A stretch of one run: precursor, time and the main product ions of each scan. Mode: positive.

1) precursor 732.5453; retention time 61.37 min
183.9892	528
340.3358	42
364.2176	44
365.2416	72
366.2512	45
392.2926	87
393.2747	136
394.2983	91
591.6113	999
714.5912	87

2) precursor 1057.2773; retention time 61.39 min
250.9408	136
267.0121	280
267.9981	93
269.0874	125
281.0591	302
282.1401	117
283.0215	107
297.0518	75
298.1796	64
325.0727	95
326.9608	143
341.0770	292
342.1254	94
343.0294	151
355.0491	999
356.0188	328
357.0926	396
371.1188	548
372.0960	225
373.1717	323
429.1430	269
430.2169	460
431.1818	140
445.0318	418
446.0994	286
447.1713	332
503.1646	144
504.2038	195
505.1345	100
519.3026	147
520.3169	81
521.3201	101
805.5848	67
997.9529	72
1040.1389	174
1040.8951	124

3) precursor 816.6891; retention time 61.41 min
184.0736	999
185.0773	236
186.0780	124

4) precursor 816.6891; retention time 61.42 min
184.0425	999
185.0152	277
186.0260	130
675.4634	48
757.6222	61
773.5806	118
797.8115	56
798.8599	115

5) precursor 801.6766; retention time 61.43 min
184.0086	985
184.9812	175
185.9851	62
659.6830	83
660.6478	999
741.8693	44
742.6334	46
758.6062	54
782.7505	46
783.7372	240

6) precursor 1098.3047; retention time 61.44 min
279.2448	305
313.3723	232
356.2627	306
376.6733	168
413.3235	178
462.7690	322
465.3070	364
490.0337	479
651.8192	158
701.6041	190
745.4655	271
755.9012	291
771.8898	181
773.6438	163
829.2183	215
836.6105	429
837.7184	204
860.3763	478
862.9456	251
937.5475	193
972.8954	219
986.7377	176
1010.9481	225
1011.6460	173
1037.9739	249
1039.8541	999
1040.6458	548
1041.9287	185
1053.8738	214
1054.8572	285
1055.8917	290
1063.0153	191
1066.8737	407
1080.3612	165
1081.1650	223
1082.0791	928

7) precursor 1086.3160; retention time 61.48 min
249.0371	46
267.0233	97
281.0668	241
282.1452	51
341.1331	58
355.1240	661
371.0955	202
417.0592	42
429.0990	463
445.1519	184
459.3334	77
460.1790	72
503.0950	187
520.5272	50
577.2048	131
579.9109	52
613.5531	47
697.7194	41
723.6375	49
747.6356	126
757.6903	52
835.8004	43
853.9076	69
893.6757	47
1021.4363	147
1023.0900	47
1026.3447	158
1027.6022	71
1037.3054	999
1040.9420	50
1050.3887	54
1051.4131	282
1055.2019	58
1056.7111	55
1068.0322	223
1069.0416	119

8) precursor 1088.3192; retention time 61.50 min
281.0630	161
282.0142	48
282.9558	64
341.0903	93
342.0714	57
355.0609	329
356.1725	70
357.1296	162
371.1925	45
429.1592	153
430.1000	62
431.0806	144
431.9099	48
445.1705	60
446.1182	46
503.1474	164
504.1777	149
505.2290	158
671.7159	42
809.8291	53
1023.5188	53
1027.8110	71
1038.1431	120
1039.3123	999
1053.2463	386
1069.8253	78
1071.0554	108

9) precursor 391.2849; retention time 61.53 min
113.0795	332
148.9808	932
167.0066	159
261.1664	200
279.1372	999
294.2975	75
373.3091	67

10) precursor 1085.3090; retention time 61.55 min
281.2778	129
323.0597	141
340.2787	122
354.3262	108
371.2091	200
429.1562	153
445.3631	181
459.4657	221
479.2324	118
506.8499	117
509.3930	171
629.9546	114
637.8868	116
675.5874	127
727.8818	155
731.5364	110
747.4406	230
751.7103	104
771.4271	152
803.7773	108
808.7086	124
813.0311	173
828.5653	104
831.1135	134
839.9414	341
845.3875	106
858.8512	111
898.1440	114
962.1521	169
1021.9733	165
1025.1156	124
1039.0808	132
1049.4707	141
1055.9235	129
1067.1222	999
1068.1138	395

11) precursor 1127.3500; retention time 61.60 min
281.2199	111
498.4769	171
534.0235	532
698.1492	999
714.1411	340
739.5911	412
786.0343	170
807.8444	513
824.6501	815
835.7217	645
850.7402	299
860.0569	613
905.8386	268
910.0804	304
938.8197	208
953.8932	969
1012.0677	233
1032.7725	395
1036.9138	575
1053.1057	169
1055.9052	811
1067.8204	330
1070.8191	443
1092.6975	230
1109.1696	803
1110.9176	346

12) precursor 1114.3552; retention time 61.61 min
267.0309	45
280.9926	352
325.0803	50
341.1579	184
342.0922	97
355.0946	999
356.0869	407
369.1429	59
371.1646	125
372.1557	104
429.1278	277
430.1173	380
445.2231	125
446.1664	51
503.0786	436
504.1794	519
519.2047	53
577.0215	65
593.1322	46
770.0468	59
1022.2703	52
1037.5863	289
1038.2533	398
1051.3386	50
1052.4023	308
1097.1035	74

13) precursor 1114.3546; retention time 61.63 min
248.9915	40
251.0401	41
265.0486	41
266.9967	120
281.0224	422
325.0010	74
341.0621	183
355.0818	999
371.1670	219
429.1044	610
445.1937	200
503.2032	511
503.9690	42
519.2731	57
577.2380	166
815.1835	47
1036.4546	121
1037.3989	360
1051.4464	224

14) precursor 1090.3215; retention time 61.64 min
267.1528	60
269.0513	93
283.1108	93
308.3023	43
342.0624	43
343.2065	78
355.1611	243
356.1556	144
357.1160	185
358.2020	61
373.1085	44
429.1044	45
430.2481	67
431.1712	62
433.2283	73
445.2378	85
448.1110	76
503.9836	140
505.1418	122
506.2505	96
507.1979	44
531.1254	50
578.1670	48
580.2668	46
1022.8956	54
1025.2119	79
1039.5300	53
1040.4496	228
1041.3608	999
1055.2494	359

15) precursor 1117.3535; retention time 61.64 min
266.9994	248
267.9309	81
280.9754	458
284.1035	101
324.9975	86
340.9969	168
343.8812	114
355.0422	999
356.1666	682
357.0228	504
358.0783	351
369.9613	93
371.0023	212
372.0806	129
429.1742	429
430.1509	495
431.0925	296
432.1831	281
446.0759	157
448.0098	102
503.1299	216
504.2026	634
505.1259	472
506.2103	241
555.4312	85
577.1163	73
578.3378	119
580.2664	162
802.1704	97
928.8090	82
1037.5756	70
1039.6067	358
1040.3599	793
1043.9717	96
1053.0305	241
1054.4269	191

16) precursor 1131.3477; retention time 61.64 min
262.0703	197
498.5551	248
505.4638	51
519.4181	227
559.3710	189
625.2017	294
687.4430	185
741.9291	530
747.4866	144
807.5463	655
838.5227	158
862.3070	564
877.5830	144
897.5339	119
914.7252	342
1050.1906	551
1071.8087	249
1113.0316	999
1114.4312	420

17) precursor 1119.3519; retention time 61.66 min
264.2858	341
265.2297	109
268.9701	111
281.0315	208
282.0757	221
283.0135	117
343.0018	98
355.1050	338
356.1193	300
357.1075	381
358.1190	237
359.0554	184
373.1373	175
429.1692	129
430.0547	99
431.1114	173
432.1351	202
433.0864	142
446.1345	106
503.1013	121
504.1870	153
506.1610	153
579.2675	129
614.7077	999
615.6661	195
617.8214	151
632.7723	726
633.5571	269
766.6711	126
794.8129	149
795.7219	131
956.8290	555
957.9384	232
1041.6293	157
1042.3591	649
1056.4199	361

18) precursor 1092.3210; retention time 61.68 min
282.1787	5
343.0103	6
355.0507	13
356.0279	10
357.0239	11
431.1243	7
432.2399	7
433.2185	7
1042.2626	9
1043.2030	72
1057.4144	16
1092.3342	999

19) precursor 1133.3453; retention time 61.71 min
268.9819	186
292.2157	174
307.1137	146
366.1505	189
371.1948	133
522.3557	206
605.6340	371
606.7676	253
628.7672	226
629.7797	655
630.9426	139
646.6843	999
647.7219	170
665.3752	262
715.6271	173
753.5531	225
801.7506	155
821.9482	255
850.0157	206
868.4579	127
872.0125	126
878.8597	205
886.1287	135
932.7129	144
970.8920	238
978.7770	129
1027.5583	149
1060.1019	172
1070.4641	237
1072.9700	322
1074.1512	198
1089.7129	189
1098.4614	147
1114.9794	497
1116.0732	235
1116.9114	160

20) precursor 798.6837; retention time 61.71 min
184.0487	501
613.5819	41
618.6643	128
636.7153	42
657.6580	868
739.6028	388
740.6365	63
755.6232	121
780.7344	999

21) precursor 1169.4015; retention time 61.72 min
523.4017	274
535.2406	365
540.1930	348
575.2900	200
651.8221	378
686.7855	340
703.5239	295
728.0569	210
731.6225	210
754.5188	237
770.6936	364
790.0979	311
801.5177	311
803.6893	349
835.6899	999
836.7162	229
857.8289	212
861.2314	295
863.5582	215
883.8444	302
884.7206	268
919.1635	219
950.4923	399
980.1215	236
995.5690	225
1037.1979	211
1071.5808	452
1077.8867	430
1082.9419	413
1106.7598	257
1109.8551	639
1111.2902	450
1124.9200	224
1152.2054	747
1153.0699	416
1153.8696	301

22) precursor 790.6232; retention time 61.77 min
184.0736	999
185.0772	246
186.0780	105

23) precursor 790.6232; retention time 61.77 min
184.0409	999
184.9805	278
186.0442	150
605.6021	668
649.6239	97
747.6400	57
772.7455	90

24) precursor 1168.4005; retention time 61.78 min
355.1833	123
397.2990	145
480.1089	157
560.3427	112
563.3936	156
564.1692	112
577.5060	178
588.5059	109
643.6288	118
745.6707	171
749.9403	103
777.6111	137
791.1112	209
793.6898	118
835.8024	215
862.8535	175
877.5137	146
882.7794	111
887.9736	219
907.9580	134
935.6217	233
957.0242	105
1010.0258	280
1014.7380	145
1040.3702	127
1068.7998	162
1069.8304	999
1070.8236	393
1092.7755	211
1096.8940	181
1104.4622	117
1108.3108	109
1110.0580	320
1134.4700	145
1151.1447	268
1152.0710	374

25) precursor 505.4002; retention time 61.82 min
123.1276	51
125.1668	46
221.1533	142
222.1136	62
223.1428	46
231.2209	48
249.2396	47
281.0918	547
282.0887	346
283.0317	841
284.0274	56
300.8271	82
339.2861	50
341.0340	68
342.1318	78
343.0641	164
370.1808	53
383.3041	64
401.1276	45
403.3591	57
415.0740	91
417.1693	467
418.0248	74
429.3879	61
431.3881	84
442.3657	59
445.3611	117
447.3530	187
460.3412	445
463.2525	50
469.5006	154
470.3860	99
486.4845	80
487.4724	999
488.4938	201
489.1804	77

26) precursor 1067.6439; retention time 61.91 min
99.9398	57
787.3315	217
843.3951	999
899.4577	973
955.5201	856
1011.5817	136

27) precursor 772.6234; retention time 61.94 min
183.9829	999
516.3819	44
532.4822	64
631.6523	527
713.5325	60
729.6295	48
754.7128	68

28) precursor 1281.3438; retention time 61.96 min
281.3203	289
328.0376	566
341.0126	293
354.9661	614
403.1777	644
428.1952	338
429.0671	434
431.2195	290
505.2032	613
550.3069	345
564.2206	495
565.0381	780
629.7144	347
637.2013	721
638.1683	354
711.2437	444
777.7446	548
785.3188	336
814.1500	402
835.6598	595
938.2167	372
982.7288	296
998.1243	484
1062.4646	362
1080.0826	375
1109.8988	310
1177.2411	341
1193.1653	345
1223.1960	551
1225.6168	732
1246.1537	501
1247.2688	999
1255.4116	339
1264.1343	923
1265.0127	776
1265.9197	440

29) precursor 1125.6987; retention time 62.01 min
343.0350	44
379.0645	52
442.2639	60
457.2799	49
467.3620	73
635.8202	52
691.5441	70
698.3575	46
749.0573	66
755.5829	44
787.3029	71
814.7142	72
841.5135	48
876.8477	61
899.8560	109
965.7162	58
1006.9634	85
1011.0374	50
1011.6670	54
1012.4408	43
1038.8164	96
1047.8876	42
1051.0637	152
1064.1655	52
1065.5266	216
1066.5181	107
1067.6449	999
1068.6790	91
1080.0365	70
1082.3718	100
1107.0696	225
1107.9718	353
1108.8379	74

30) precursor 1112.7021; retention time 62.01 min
179.1072	45
214.8715	47
291.9151	54
297.9990	46
314.2012	57
392.7461	47
530.6371	52
550.0903	48
614.7541	48
720.0713	49
754.4570	47
787.3299	108
792.1283	48
843.3946	518
886.0839	54
897.7990	53
899.4585	760
955.5208	999
1006.8320	46
1011.5817	317

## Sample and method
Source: Mus musculus
Instrument: LTQ Orbitrap Velos Pro
Preparation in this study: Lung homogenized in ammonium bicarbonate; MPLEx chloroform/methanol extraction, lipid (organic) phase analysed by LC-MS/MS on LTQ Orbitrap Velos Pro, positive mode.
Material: lung
Time: 2 days
Method: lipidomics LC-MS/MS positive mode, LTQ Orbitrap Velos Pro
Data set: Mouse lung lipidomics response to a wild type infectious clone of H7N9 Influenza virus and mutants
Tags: omics, lipidomics, H7N9
